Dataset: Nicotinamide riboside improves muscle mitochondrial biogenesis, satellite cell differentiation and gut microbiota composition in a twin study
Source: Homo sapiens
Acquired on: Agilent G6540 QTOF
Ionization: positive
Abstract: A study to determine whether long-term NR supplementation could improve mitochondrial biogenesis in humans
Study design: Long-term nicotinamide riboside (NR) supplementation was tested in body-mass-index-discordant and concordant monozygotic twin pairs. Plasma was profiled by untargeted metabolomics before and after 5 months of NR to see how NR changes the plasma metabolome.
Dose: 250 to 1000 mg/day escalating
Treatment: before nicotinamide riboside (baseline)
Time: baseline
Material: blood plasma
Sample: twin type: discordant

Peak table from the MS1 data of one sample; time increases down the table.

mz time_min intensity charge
148.097 5.40 7.9e2 -
168.124 5.40 7.8e2 -
199.127 5.40 5.9e2 -
143.082 5.40 5.0e2 -
223.118 5.40 4.3e2 -
80.948 5.41 1.6e3 -
251.185 5.41 7.5e2 -
412.090 5.41 4.6e2 -
587.548 5.41 4.4e2 -
309.224 5.42 5.9e2 -
140.068 5.43 1.6e3 -
367.143 5.43 9.0e2 -
220.030 5.44 1.9e3 -
224.094 5.44 6.3e2 -
615.485 5.44 3.9e2 -
339.344 5.45 8.5e2 -
390.104 5.45 6.1e2 -
289.070 5.45 5.5e2 -
266.223 5.45 5.4e2 -
585.472 5.45 3.9e2 -
237.170 5.46 8.3e2 -
199.099 5.46 6.6e2 -
388.354 5.46 4.7e2 -
358.306 5.46 4.3e2 -
138.057 5.47 6.6e2 -
152.072 5.47 5.6e2 -
195.186 5.47 4.4e2 -
263.073 5.47 4.4e2 -
416.150 5.48 7.8e2 -
281.194 5.48 5.0e2 -
384.347 5.48 5.0e2 -
166.086 5.48 4.8e2 -
209.137 5.48 4.3e2 -
145.985 5.49 5.7e2 -
195.074 5.49 5.3e2 -
145.049 5.49 5.2e2 -
360.126 5.49 4.4e2 -
312.324 5.49 4.2e2 -
145.097 5.50 9.8e2 -
394.164 5.50 5.7e2 -
225.134 5.50 5.6e2 -
134.966 5.50 4.8e2 -
378.321 5.50 4.1e2 -
221.026 5.51 1.8e3 -
376.300 5.51 8.3e2 -
142.097 5.51 6.9e2 -
145.098 5.51 6.4e2 -
377.323 5.51 6.0e2 -
265.023 5.51 4.9e2 -
322.280 5.51 4.3e2 -
413.083 5.52 1.6e3 -
386.124 5.52 1.0e3 -
472.171 5.52 7.2e2 -
686.436 5.52 6.4e2 -
334.139 5.52 5.6e2 -
407.074 5.52 5.2e2 -
429.054 5.52 4.9e2 -
180.087 5.53 2.2e3 -
391.101 5.53 1.8e3 -
501.198 5.53 1.6e3 -
406.329 5.53 1.2e3 1
266.173 5.53 1.0e3 -
309.227 5.53 6.5e2 -
362.329 5.53 6.3e2 -
212.175 5.53 5.9e2 -
163.060 5.53 5.6e2 -
167.013 5.53 4.2e2 -
350.326 5.54 1.2e3 -
128.082 5.54 3.8e2 -
161.091 5.55 4.2e2 -
173.129 5.56 7.4e2 -
395.356 5.56 7.0e2 -
391.337 5.56 4.7e2 -
435.322 5.57 6.5e2 -
237.233 5.57 5.0e2 -
143.081 5.58 2.1e3 -
231.083 5.58 4.9e2 -
210.160 5.58 4.4e2 -
316.982 5.59 2.0e3 -
148.004 5.59 1.9e3 -
295.000 5.59 1.8e3 -
567.010 5.59 1.7e3 -
300.200 5.59 5.4e2 -
817.038 5.60 1.7e3 -
278.124 5.60 1.6e3 -
143.048 5.60 1.1e3 -
588.993 5.60 8.2e2 -
714.005 5.60 6.7e2 -
90.935 5.60 4.1e2 -
212.104 5.61 1.1e3 -
382.379 5.63 1.2e3 -
557.444 5.63 4.5e2 -
392.286 5.63 4.0e2 -
230.096 5.65 1.1e3 -
105.042 5.65 9.3e2 -
199.128 5.66 2.3e3 -
250.178 5.66 7.7e2 -
198.161 5.66 7.3e2 -
223.151 5.66 6.4e2 -
266.173 5.66 5.7e2 -
173.079 5.67 2.1e3 -
413.264 5.67 1.8e3 1
294.939 5.67 1.5e3 -
90.976 5.67 1.4e3 -
144.063 5.67 1.4e3 -
140.069 5.67 9.9e2 -
360.324 5.67 8.6e2 -
235.130 5.67 4.5e2 -
217.106 5.67 4.2e2 -
158.964 5.68 1.4e3 -
216.923 5.68 9.0e2 -
308.295 5.68 8.5e2 -
133.981 5.68 5.3e2 -
702.535 5.68 4.4e2 -
130.159 5.69 1.9e3 -
277.089 5.69 1.6e3 -
168.123 5.69 1.1e3 -
189.123 5.69 1.0e3 -
556.442 5.69 8.1e2 -
90.055 5.69 6.3e2 -
428.335 5.69 4.5e2 -
56.049 5.70 1.7e3 -
317.055 5.70 1.2e3 -
223.154 5.70 7.5e2 -
146.080 5.70 5.8e2 -
256.175 5.70 5.2e2 -
628.498 5.70 4.9e2 -
134.966 5.70 4.8e2 -
237.168 5.71 9.4e2 -
339.038 5.71 7.3e2 -
383.399 5.71 6.0e2 -
312.322 5.71 4.3e2 -
190.118 5.71 4.0e2 -
784.526 5.72 6.4e2 1
316.321 5.72 5.1e2 -
707.491 5.72 4.6e2 -
80.948 5.72 4.5e2 -
272.234 5.73 5.8e2 -
453.394 5.73 4.4e2 -
282.278 5.73 4.2e2 -
152.100 5.73 3.9e2 -
392.289 5.74 5.8e2 -
196.125 5.74 4.5e2 -
280.238 5.74 3.9e2 -
212.146 5.75 1.4e3 -
584.472 5.75 7.4e2 -
664.451 5.75 5.3e2 -
453.400 5.75 4.3e2 -
157.133 5.75 4.2e2 -
242.224 5.75 4.0e2 -
251.186 5.76 1.3e3 -
209.137 5.76 4.4e2 -
325.204 5.76 4.3e2 -
176.040 5.77 1.6e3 -
157.170 5.77 1.4e3 -
150.112 5.77 5.6e2 -
249.155 5.78 1.8e3 -
114.066 5.78 1.6e3 -
794.521 5.78 7.7e2 1
87.055 5.78 7.5e2 -
148.096 5.78 4.8e2 -
115.051 5.78 4.7e2 -
90.935 5.78 4.7e2 -
312.235 5.79 4.1e2 -
295.211 5.80 9.0e2 -
123.055 5.80 5.3e2 -
173.078 5.80 4.6e2 -
223.216 5.80 4.6e2 -
227.175 5.81 7.9e2 -
212.104 5.82 1.8e3 -
180.087 5.82 1.2e3 -
600.468 5.83 8.4e2 -
226.159 5.83 8.0e2 -
111.056 5.83 5.3e2 -
784.527 5.83 3.9e2 -
161.092 5.85 1.4e3 -
203.103 5.85 9.1e2 -
187.057 5.85 3.9e2 -
86.060 5.86 2.3e3 -
176.104 5.86 9.9e2 -
427.389 5.86 9.9e2 -
138.058 5.86 8.9e2 -
158.153 5.86 8.8e2 -
384.346 5.86 7.3e2 -
406.106 5.86 5.4e2 -
679.511 5.86 5.0e2 -
276.194 5.86 3.9e2 -
211.105 5.87 1.6e3 -
239.149 5.87 9.8e2 -
256.175 5.87 5.9e2 -
707.493 5.87 4.8e2 -
141.067 5.87 4.1e2 -
251.185 5.88 7.0e2 -
134.966 5.88 4.3e2 -
383.396 5.89 7.7e2 -
169.097 5.89 3.9e2 -
198.088 5.90 2.1e3 -
199.128 5.90 6.8e2 -
169.131 5.91 4.2e2 -
482.405 5.92 2.1e3 -
